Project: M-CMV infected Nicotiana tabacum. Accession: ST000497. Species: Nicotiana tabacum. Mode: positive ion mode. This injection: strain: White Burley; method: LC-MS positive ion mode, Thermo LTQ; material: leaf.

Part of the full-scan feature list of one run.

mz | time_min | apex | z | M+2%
805.4 | 4.61 | 1.3e5 | 1 | 12
226.1 | 4.62 | 7.1e6 | - | -
227.1 | 4.62 | 2.1e6 | 1 | 2
210.2 | 4.62 | 2.8e5 | 1 | -
232.1 | 4.62 | 1.2e5 | 1 | -
433.2 | 4.62 | 6.4e4 | - | -
209.2 | 4.62 | 1.0e6 | - | -
208.2 | 4.62 | 5.8e5 | - | -
231.1 | 4.62 | 3.8e5 | - | -
207.2 | 4.62 | 9.1e4 | - | -
439.1 | 4.62 | 6.9e4 | - | -
434.8 | 4.62 | 6.3e4 | - | -
490.2 | 4.64 | 3.2e5 | 1 | 6
495.3 | 4.64 | 8.4e4 | 1 | 7
390.2 | 4.65 | 7.6e4 | - | -
389.2 | 4.65 | 5.4e4 | - | -
93.0 | 4.65 | 6.4e4 | - | -
502.2 | 4.66 | 8.4e4 | 1 | -
332.2 | 4.67 | 8.4e4 | 1 | 12
315.3 | 4.67 | 7.9e4 | 1 | 14
336.3 | 4.67 | 5.9e4 | - | -
331.1 | 4.68 | 1.8e5 | - | -
314.2 | 4.68 | 1.6e5 | - | -
268.3 | 4.68 | 7.4e4 | - | -
466.2 | 4.69 | 5.3e4 | 1 | 11
95.8 | 4.71 | 1.8e5 | - | -
234.2 | 4.74 | 5.5e4 | - | -
507.5 | 4.75 | 1.4e5 | 1 | 10
502.2 | 4.75 | 9.8e4 | 1 | -
805.5 | 4.77 | 4.5e5 | 1 | 12
827.6 | 4.77 | 1.3e5 | 1 | 14
274.4 | 4.77 | 4.5e5 | 1 | -
318.4 | 4.78 | 7.3e4 | 1 | -
346.2 | 4.82 | 1.8e6 | 1 | 3
351.4 | 4.82 | 6.6e5 | 1 | 3
230.3 | 4.82 | 9.3e4 | 1 | -
680.1 | 4.82 | 9.2e4 | - | -
213.2 | 4.82 | 6.5e4 | - | -
293.2 | 4.82 | 6.0e4 | 1 | -
311.2 | 4.82 | 5.3e4 | 1 | -
96.0 | 4.83 | 2.9e5 | - | -
158.2 | 4.83 | 1.3e5 | - | -
310.2 | 4.83 | 7.1e4 | - | -
244.2 | 4.85 | 3.1e5 | 1 | 6
266.2 | 4.85 | 1.1e5 | 1 | -
186.2 | 4.85 | 3.4e5 | 1 | -
288.3 | 4.85 | 1.0e5 | 1 | 26
228.2 | 4.88 | 3.9e5 | 1 | -
282.3 | 4.88 | 2.4e5 | 1 | 5
250.3 | 4.88 | 7.3e4 | - | -
288.4 | 4.91 | 3.2e5 | 1 | -
345.4 | 4.92 | 6.9e4 | - | -
287.3 | 4.92 | 5.8e4 | - | -
393.5 | 4.95 | 1.6e5 | 1 | -
291.3 | 4.95 | 1.4e5 | 1 | -
303.4 | 4.95 | 5.1e4 | - | -
404.1 | 4.95 | 6.1e5 | 1 | 5
348.2 | 4.95 | 5.0e5 | 1 | 5
353.4 | 4.95 | 2.1e5 | 1 | -
409.4 | 4.95 | 1.2e5 | 1 | 10
225.3 | 4.96 | 2.1e5 | 1 | -
403.5 | 4.96 | 6.5e4 | - | -
371.3 | 4.96 | 6.5e4 | - | -
302.5 | 4.97 | 7.9e4 | - | -
996.1 | 5.00 | 9.7e4 | - | -
183.1 | 5.00 | 6.5e4 | - | -
316.5 | 5.01 | 2.2e5 | 1 | -
345.4 | 5.02 | 5.4e4 | - | -
318.4 | 5.03 | 1.1e5 | 1 | -
361.4 | 5.03 | 9.3e4 | 1 | -
356.2 | 5.04 | 8.0e4 | 1 | -
311.3 | 5.05 | 1.9e5 | - | -
284.5 | 5.05 | 5.8e4 | - | -
483.4 | 5.05 | 9.6e4 | 1 | -
478.3 | 5.05 | 8.0e4 | 1 | -
328.2 | 5.07 | 2.6e5 | 1 | 25
333.3 | 5.07 | 1.1e5 | 1 | -
257.2 | 5.07 | 5.1e4 | - | -
275.2 | 5.08 | 1.7e5 | 1 | 11
631.4 | 5.08 | 1.4e5 | 1 | -
626.3 | 5.08 | 8.2e4 | 1 | -
96.0 | 5.09 | 2.6e5 | - | -
359.3 | 5.10 | 5.5e4 | - | -
332.0 | 5.12 | 3.0e5 | 1 | -
337.3 | 5.12 | 2.1e5 | - | -
95.6 | 5.12 | 7.8e4 | - | -
294.2 | 5.13 | 6.6e4 | - | -
511.4 | 5.13 | 6.1e4 | 1 | 19
432.1 | 5.13 | 1.4e6 | 1 | 4
437.4 | 5.13 | 2.7e5 | 1 | 5
248.1 | 5.13 | 1.1e5 | - | -
343.3 | 5.14 | 2.1e5 | 1 | -
303.3 | 5.14 | 2.1e5 | - | -
338.2 | 5.14 | 1.3e5 | - | -
345.4 | 5.14 | 8.5e4 | - | -
305.3 | 5.14 | 7.8e4 | - | -
799.7 | 5.14 | 6.6e4 | 1 | -
330.3 | 5.14 | 6.5e4 | - | -
657.5 | 5.14 | 6.5e4 | 1 | -
673.4 | 5.14 | 5.5e4 | 1 | -
